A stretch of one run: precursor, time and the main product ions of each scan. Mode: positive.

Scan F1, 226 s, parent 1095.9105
[m/z 376.337 intensidad 4; m/z 377.344 intensidad 4; m/z 378.287 intensidad 22; m/z 378.790 intensidad 21; m/z 379.292 intensidad 7; m/z 557.441 intensidad 56; m/z 557.942 intensidad 100; m/z 558.446 intensidad 54; m/z 736.587 intensidad 6; m/z 736.610 intensidad 2; m/z 737.095 intensidad 32; m/z 737.597 intensidad 39; m/z 916.244 intensidad 6; m/z 916.749 intensidad 13]

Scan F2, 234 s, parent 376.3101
[m/z 57.073 intensidad 7; m/z 71.088 intensidad 7; m/z 81.072 intensidad 4; m/z 85.103 intensidad 5; m/z 95.087 intensidad 7; m/z 97.102 intensidad 4; m/z 109.102 intensidad 5; m/z 123.117 intensidad 5; m/z 137.133 intensidad 3; m/z 249.257 intensidad 5; m/z 267.269 intensidad 38; m/z 285.279 intensidad 11; m/z 341.305 intensidad 100; m/z 359.315 intensidad 44]

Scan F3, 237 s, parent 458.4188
[m/z 83.084 intensidad 3; m/z 100.114 intensidad 100; m/z 131.003 intensidad 3; m/z 315.186 intensidad 3; m/z 323.227 intensidad 20; m/z 324.229 intensidad 95; m/z 341.240 intensidad 3; m/z 342.235 intensidad 13; m/z 396.240 intensidad 4; m/z 398.250 intensidad 3; m/z 398.270 intensidad 16; m/z 458.418 intensidad 39]

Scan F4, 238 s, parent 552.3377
[m/z 104.107 intensidad 4; m/z 184.071 intensidad 8; m/z 195.041 intensidad 3; m/z 207.033 intensidad 2; m/z 217.017 intensidad 58; m/z 217.072 intensidad 4; m/z 323.227 intensidad 3; m/z 358.230 intensidad 4; m/z 358.302 intensidad 13; m/z 358.366 intensidad 100; m/z 358.398 intensidad 4; m/z 397.265 intensidad 3]

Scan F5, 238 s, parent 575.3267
[m/z 217.017 intensidad 100; m/z 237.092 intensidad 3; m/z 323.215 intensidad 8; m/z 358.306 intensidad 2; m/z 381.297 intensidad 9; m/z 513.192 intensidad 6; m/z 515.159 intensidad 2; m/z 515.176 intensidad 6; m/z 555.247 intensidad 3; m/z 575.328 intensidad 50]

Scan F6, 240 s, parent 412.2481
[m/z 55.059 intensidad 5; m/z 83.083 intensidad 3; m/z 100.113 intensidad 84; m/z 148.886 intensidad 9; m/z 149.025 intensidad 6; m/z 217.020 intensidad 33; m/z 232.981 intensidad 71; m/z 250.993 intensidad 17; m/z 293.006 intensidad 100; m/z 352.024 intensidad 7; m/z 352.046 intensidad 44; m/z 395.239 intensidad 10; m/z 395.397 intensidad 21]

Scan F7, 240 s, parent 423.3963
[m/z 88.077 intensidad 100; m/z 116.054 intensidad 3; m/z 127.110 intensidad 3; m/z 195.040 intensidad 5; m/z 214.993 intensidad 2; m/z 258.984 intensidad 4; m/z 300.987 intensidad 3; m/z 365.324 intensidad 23; m/z 381.276 intensidad 3; m/z 388.329 intensidad 11; m/z 405.268 intensidad 3; m/z 406.249 intensidad 5]

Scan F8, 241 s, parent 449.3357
[m/z 59.062 intensidad 75; m/z 100.113 intensidad 3; m/z 114.093 intensidad 4; m/z 116.967 intensidad 6; m/z 195.041 intensidad 7; m/z 255.000 intensidad 4; m/z 389.018 intensidad 4; m/z 389.257 intensidad 4; m/z 414.325 intensidad 3; m/z 414.350 intensidad 14; m/z 431.020 intensidad 9; m/z 431.377 intensidad 3; m/z 432.337 intensidad 4; m/z 449.336 intensidad 100]

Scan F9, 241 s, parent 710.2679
[m/z 59.064 intensidad 1; m/z 83.087 intensidad 2; m/z 100.112 intensidad 21; m/z 177.113 intensidad 2; m/z 556.216 intensidad 1; m/z 615.339 intensidad 3; m/z 701.428 intensidad 5; m/z 710.268 intensidad 100]

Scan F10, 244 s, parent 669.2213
[m/z 59.064 intensidad 24; m/z 279.099 intensidad 4; m/z 373.202 intensidad 4; m/z 609.021 intensidad 4; m/z 609.153 intensidad 4; m/z 669.220 intensidad 100]

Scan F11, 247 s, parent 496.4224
[m/z 89.062 intensidad 3; m/z 133.085 intensidad 6; m/z 177.114 intensidad 3; m/z 184.071 intensidad 5; m/z 283.176 intensidad 23; m/z 408.421 intensidad 14; m/z 414.273 intensidad 3; m/z 453.333 intensidad 3; m/z 478.332 intensidad 3; m/z 479.270 intensidad 4; m/z 479.375 intensidad 5; m/z 479.393 intensidad 8; m/z 479.487 intensidad 5; m/z 496.425 intensidad 100]

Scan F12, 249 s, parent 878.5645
[m/z 415.172 intensidad 12; m/z 471.226 intensidad 5; m/z 471.245 intensidad 7; m/z 527.296 intensidad 18; m/z 563.211 intensidad 6; m/z 581.234 intensidad 8; m/z 583.373 intensidad 5; m/z 619.289 intensidad 5; m/z 637.295 intensidad 10; m/z 675.358 intensidad 8; m/z 693.361 intensidad 11; m/z 731.416 intensidad 11; m/z 749.419 intensidad 20; m/z 878.575 intensidad 100]

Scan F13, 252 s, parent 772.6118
[m/z 89.061 intensidad 1; m/z 133.084 intensidad 1; m/z 184.077 intensidad 2; m/z 339.288 intensidad 2; m/z 413.267 intensidad 13; m/z 414.268 intensidad 7; m/z 495.444 intensidad 3; m/z 571.380 intensidad 2; m/z 613.478 intensidad 2; m/z 631.492 intensidad 5; m/z 631.518 intensidad 9; m/z 755.583 intensidad 10; m/z 755.626 intensidad 1; m/z 772.602 intensidad 100]

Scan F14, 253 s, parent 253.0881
[m/z 59.063 intensidad 38; m/z 114.953 intensidad 2; m/z 116.968 intensidad 59; m/z 134.978 intensidad 6; m/z 152.990 intensidad 2; m/z 195.036 intensidad 100; m/z 253.091 intensidad 9]

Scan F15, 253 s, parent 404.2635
[m/z 88.023 intensidad 15; m/z 95.086 intensidad 6; m/z 100.115 intensidad 2; m/z 116.052 intensidad 29; m/z 125.109 intensidad 10; m/z 129.090 intensidad 28; m/z 277.219 intensidad 7; m/z 327.084 intensidad 12; m/z 369.272 intensidad 14; m/z 369.300 intensidad 100; m/z 387.253 intensidad 21; m/z 387.325 intensidad 67]

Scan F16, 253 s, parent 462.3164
[m/z 59.064 intensidad 26; m/z 125.112 intensidad 7; m/z 165.093 intensidad 6; m/z 207.027 intensidad 8; m/z 268.142 intensidad 10; m/z 325.039 intensidad 14; m/z 339.945 intensidad 23; m/z 341.020 intensidad 100; m/z 359.029 intensidad 9; m/z 427.325 intensidad 10; m/z 429.086 intensidad 56; m/z 445.119 intensidad 59; m/z 445.268 intensidad 13; m/z 462.322 intensidad 68]

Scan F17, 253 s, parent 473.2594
[m/z 59.064 intensidad 35; m/z 100.112 intensidad 12; m/z 116.968 intensidad 12; m/z 195.035 intensidad 48; m/z 232.981 intensidad 2; m/z 237.078 intensidad 21; m/z 279.095 intensidad 38; m/z 280.165 intensidad 7; m/z 339.244 intensidad 5; m/z 390.964 intensidad 11; m/z 413.265 intensidad 3; m/z 413.284 intensidad 5; m/z 456.403 intensidad 23; m/z 473.263 intensidad 100]

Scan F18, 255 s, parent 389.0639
[m/z 116.968 intensidad 35; m/z 134.978 intensidad 5; m/z 152.989 intensidad 3; m/z 195.036 intensidad 100; m/z 371.050 intensidad 21; m/z 389.064 intensidad 7]

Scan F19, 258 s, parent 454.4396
[m/z 59.062 intensidad 25; m/z 89.057 intensidad 12; m/z 149.025 intensidad 23; m/z 232.981 intensidad 16; m/z 260.070 intensidad 4; m/z 313.267 intensidad 33; m/z 335.039 intensidad 5; m/z 335.057 intensidad 14; m/z 394.403 intensidad 5; m/z 395.317 intensidad 5; m/z 413.258 intensidad 100; m/z 413.275 intensidad 16; m/z 413.288 intensidad 16; m/z 419.255 intensidad 62]

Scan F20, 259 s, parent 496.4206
[m/z 89.064 intensidad 5; m/z 100.112 intensidad 3; m/z 133.089 intensidad 9; m/z 184.074 intensidad 11; m/z 283.176 intensidad 34; m/z 375.996 intensidad 4; m/z 381.302 intensidad 4; m/z 408.422 intensidad 27; m/z 414.248 intensidad 4; m/z 478.345 intensidad 5; m/z 479.392 intensidad 15; m/z 479.407 intensidad 4; m/z 479.485 intensidad 25; m/z 496.427 intensidad 100]

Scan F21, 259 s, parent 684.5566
[m/z 89.062 intensidad 3; m/z 133.083 intensidad 3; m/z 177.113 intensidad 4; m/z 195.034 intensidad 4; m/z 267.002 intensidad 2; m/z 341.325 intensidad 8; m/z 355.068 intensidad 3; m/z 429.090 intensidad 5; m/z 624.343 intensidad 4; m/z 667.343 intensidad 7; m/z 667.402 intensidad 4; m/z 667.513 intensidad 5; m/z 667.552 intensidad 18; m/z 684.556 intensidad 100]

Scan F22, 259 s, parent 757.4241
[m/z 59.063 intensidad 100; m/z 572.476 intensidad 39; m/z 635.722 intensidad 41; m/z 697.221 intensidad 29]

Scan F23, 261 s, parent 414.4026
[m/z 59.063 intensidad 100; m/z 88.078 intensidad 11; m/z 100.112 intensidad 13; m/z 148.889 intensidad 6; m/z 195.035 intensidad 5; m/z 232.982 intensidad 20; m/z 233.002 intensidad 9; m/z 233.991 intensidad 10; m/z 271.150 intensidad 6; m/z 293.001 intensidad 40; m/z 294.012 intensidad 27; m/z 302.156 intensidad 5; m/z 384.234 intensidad 6; m/z 414.406 intensidad 76]

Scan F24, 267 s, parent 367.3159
[m/z 59.064 intensidad 19; m/z 107.088 intensidad 2; m/z 116.967 intensidad 2; m/z 149.031 intensidad 3; m/z 195.034 intensidad 5; m/z 263.011 intensidad 6; m/z 280.092 intensidad 4; m/z 309.043 intensidad 28; m/z 340.074 intensidad 2; m/z 350.330 intensidad 9; m/z 367.317 intensidad 100]

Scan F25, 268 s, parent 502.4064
[m/z 88.077 intensidad 100; m/z 100.114 intensidad 14; m/z 341.317 intensidad 54; m/z 361.292 intensidad 41; m/z 369.306 intensidad 27; m/z 442.303 intensidad 46; m/z 467.416 intensidad 47; m/z 502.403 intensidad 31]

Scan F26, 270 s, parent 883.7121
[m/z 117.090 intensidad 6; m/z 175.132 intensidad 6; m/z 233.175 intensidad 6; m/z 291.216 intensidad 4; m/z 349.260 intensidad 3; m/z 599.434 intensidad 100; m/z 866.688 intensidad 33; m/z 883.716 intensidad 87]

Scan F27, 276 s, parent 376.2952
[m/z 57.073 intensidad 4; m/z 71.087 intensidad 4; m/z 85.103 intensidad 2; m/z 95.085 intensidad 3; m/z 97.101 intensidad 2; m/z 256.966 intensidad 4; m/z 267.268 intensidad 21; m/z 285.278 intensidad 6; m/z 341.268 intensidad 3; m/z 341.303 intensidad 100; m/z 358.174 intensidad 2; m/z 359.316 intensidad 54; m/z 374.275 intensidad 5; m/z 376.292 intensidad 70]

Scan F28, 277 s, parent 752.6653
[m/z 338.342 intensidad 34; m/z 341.307 intensidad 10; m/z 401.202 intensidad 3; m/z 413.273 intensidad 5; m/z 414.238 intensidad 3; m/z 414.265 intensidad 11; m/z 415.208 intensidad 43; m/z 415.262 intensidad 10; m/z 415.343 intensidad 6; m/z 418.958 intensidad 4; m/z 447.173 intensidad 11; m/z 573.969 intensidad 2; m/z 653.329 intensidad 100; m/z 692.362 intensidad 4]

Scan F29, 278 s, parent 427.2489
[m/z 88.078 intensidad 2; m/z 164.986 intensidad 15; m/z 179.001 intensidad 22; m/z 180.978 intensidad 3; m/z 194.995 intensidad 5; m/z 246.280 intensidad 1; m/z 247.063 intensidad 12; m/z 261.079 intensidad 3; m/z 263.054 intensidad 2; m/z 324.329 intensidad 2; m/z 324.910 intensidad 1; m/z 329.144 intensidad 2; m/z 355.867 intensidad 1; m/z 427.249 intensidad 100]

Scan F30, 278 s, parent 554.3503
[m/z 217.018 intensidad 100; m/z 355.064 intensidad 3; m/z 360.323 intensidad 4; m/z 371.100 intensidad 4; m/z 554.350 intensidad 20]

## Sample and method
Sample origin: Mus musculus
Study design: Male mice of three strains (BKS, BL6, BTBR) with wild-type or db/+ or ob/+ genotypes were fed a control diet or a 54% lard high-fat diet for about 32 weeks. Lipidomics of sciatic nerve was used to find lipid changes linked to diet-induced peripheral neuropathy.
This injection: strain: BKS (C57BLKS/J); material: sciatic nerve; treatment: high-fat diet (54% kcal lard); time: 36 weeks of age; genotype: db/+ heterozygote; method: QTOF positive mode
Project: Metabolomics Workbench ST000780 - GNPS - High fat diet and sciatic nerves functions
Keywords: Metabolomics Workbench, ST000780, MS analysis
